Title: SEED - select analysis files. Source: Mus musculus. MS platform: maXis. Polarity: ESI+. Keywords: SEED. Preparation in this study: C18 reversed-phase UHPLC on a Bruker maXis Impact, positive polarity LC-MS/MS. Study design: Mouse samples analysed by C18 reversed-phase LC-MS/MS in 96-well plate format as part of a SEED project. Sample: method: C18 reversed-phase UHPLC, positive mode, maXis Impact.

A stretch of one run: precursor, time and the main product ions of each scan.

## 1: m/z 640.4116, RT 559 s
87.045 16
283.266 5
311.292 5
617.402 6
617.906 6
640.410 100

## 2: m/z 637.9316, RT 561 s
87.046 100
158.966 25
177.116 19
184.889 22
203.128 40
226.952 34
635.149 57
636.147 32

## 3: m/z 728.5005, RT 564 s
175.131 5
233.176 7
728.498 100

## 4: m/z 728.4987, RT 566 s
81.035 4
117.090 11
175.136 4
728.499 100

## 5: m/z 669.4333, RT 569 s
87.045 15
158.965 3
646.425 8
647.432 4
669.429 100

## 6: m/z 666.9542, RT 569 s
87.045 100
203.126 46
417.242 32
591.379 23
646.427 41
647.429 28

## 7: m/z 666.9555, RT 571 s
87.044 100
203.126 17
646.422 16
646.924 15

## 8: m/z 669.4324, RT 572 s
87.046 10
646.430 5
669.433 100

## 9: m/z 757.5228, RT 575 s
117.092 4
244.171 5
757.520 100

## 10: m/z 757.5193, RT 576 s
117.091 9
175.129 6
186.121 4
389.252 6
447.293 7
757.521 100

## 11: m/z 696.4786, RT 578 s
87.046 100
145.087 35
203.124 35
554.379 19
675.449 30

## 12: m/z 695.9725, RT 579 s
87.044 100
88.051 19
203.128 66
261.177 20
417.249 18
675.447 30
675.948 24

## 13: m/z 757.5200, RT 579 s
117.092 4
157.112 4
233.176 6
389.251 3
621.428 4
757.519 100

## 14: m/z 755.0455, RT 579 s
117.091 100
175.133 89

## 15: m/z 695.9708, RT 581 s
87.045 100
261.172 26
322.869 24
341.192 32
417.249 26
675.455 45
675.950 24

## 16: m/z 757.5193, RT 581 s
117.091 8
175.133 6
389.246 5
544.733 4
563.366 5
757.518 100

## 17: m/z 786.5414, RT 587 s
117.092 11
186.124 6
389.247 6
786.541 100

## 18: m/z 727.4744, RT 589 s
87.044 13
145.088 3
200.123 2
203.127 3
261.168 2
309.283 2
647.391 3
704.973 2
724.818 5
725.146 11
725.421 2
725.486 6
725.835 3
727.473 100

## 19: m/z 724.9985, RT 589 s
87.046 100
117.090 10
203.126 33
233.174 10
261.170 10
704.465 11
704.975 13

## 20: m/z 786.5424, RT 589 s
117.091 3
157.103 4
175.135 3
184.073 3
186.125 5
215.149 3
233.182 3
244.167 3
313.198 3
389.250 6
447.294 4
505.331 3
563.373 3
786.545 100

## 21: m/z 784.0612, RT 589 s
117.091 61
175.135 55
184.071 67
186.124 89
233.175 100
447.289 60
563.377 58

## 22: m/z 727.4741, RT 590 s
87.045 12
145.086 3
203.127 4
417.250 3
533.340 2
704.472 6
724.821 4
725.155 9
725.500 5
725.821 3
727.473 100

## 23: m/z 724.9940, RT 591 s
87.045 100
99.080 17
117.093 19
200.123 19
203.129 38
229.148 18
417.246 14
705.458 15

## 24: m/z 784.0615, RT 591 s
87.045 61
117.091 100
157.104 39
175.133 88
186.125 48
233.175 64
313.201 37
389.243 51
447.297 40
538.741 36
563.385 41
781.519 36

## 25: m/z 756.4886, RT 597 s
87.045 31
203.127 5
733.488 6
756.494 100

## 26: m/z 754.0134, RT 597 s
87.045 100
203.127 29
751.503 25

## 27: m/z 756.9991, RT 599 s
87.045 20
145.087 3
200.121 4
203.127 8
204.131 3
261.171 5
341.185 3
733.494 5
756.994 100

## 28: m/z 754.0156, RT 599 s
87.045 100
145.087 17
200.123 15
203.127 30
261.167 14
533.334 14
733.488 18
733.995 26
751.496 26

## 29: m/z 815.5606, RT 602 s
117.091 5
175.132 5
186.122 5
233.175 6
331.211 4
389.241 4
447.294 7
505.337 3
563.379 4
621.420 3
679.463 4
815.561 100

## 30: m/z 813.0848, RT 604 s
115.076 33
117.092 100
175.128 33
186.125 26
215.145 32
233.177 33
331.206 36
389.245 27
447.295 40
505.287 27
505.340 48
563.375 34
564.369 27
679.451 24
737.498 37
795.548 39

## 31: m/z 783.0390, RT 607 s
87.046 100
157.122 15
175.131 27
200.121 17
203.127 37
261.165 16
780.510 15

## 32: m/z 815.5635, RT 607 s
117.092 13
175.132 4
186.122 9
215.145 5
505.336 5
563.379 6
621.416 4
679.470 6
737.503 7
815.564 100

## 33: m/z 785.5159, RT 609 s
81.032 3
87.046 16
145.089 2
200.123 5
203.127 7
258.161 3
359.205 2
785.517 100

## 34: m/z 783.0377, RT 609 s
87.046 100
117.093 16
175.136 18
200.123 14
203.127 35
261.167 13
399.240 11
762.507 14
779.494 15

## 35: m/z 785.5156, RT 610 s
81.029 3
87.046 24
88.051 2
145.084 2
200.120 3
203.128 3
261.178 2
457.274 2
762.511 3
763.013 2
785.518 100

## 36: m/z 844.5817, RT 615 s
99.082 3
117.088 5
157.120 3
175.132 7
186.126 5
215.144 3
447.296 6
505.327 4
563.379 6
621.420 4
679.451 3
737.487 4
795.539 4
844.585 100

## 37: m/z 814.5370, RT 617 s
87.045 27
200.120 5
203.126 8
229.140 7
233.174 5
261.170 5
785.541 3
814.536 100

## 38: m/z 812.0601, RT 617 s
87.045 100
145.087 15
200.121 18
203.129 31
229.141 14
812.049 24

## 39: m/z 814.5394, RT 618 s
87.046 11
145.084 4
200.120 4
203.128 6
791.526 2
812.054 4
812.560 3
814.539 100

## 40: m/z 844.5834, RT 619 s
117.090 9
157.103 3
157.123 4
175.133 9
186.125 6
215.147 3
233.174 6
389.245 3
447.293 6
448.301 3
505.337 4
563.377 7
564.381 3
621.422 4
679.453 5
680.469 3
737.487 4
738.514 3
814.542 5
844.582 100
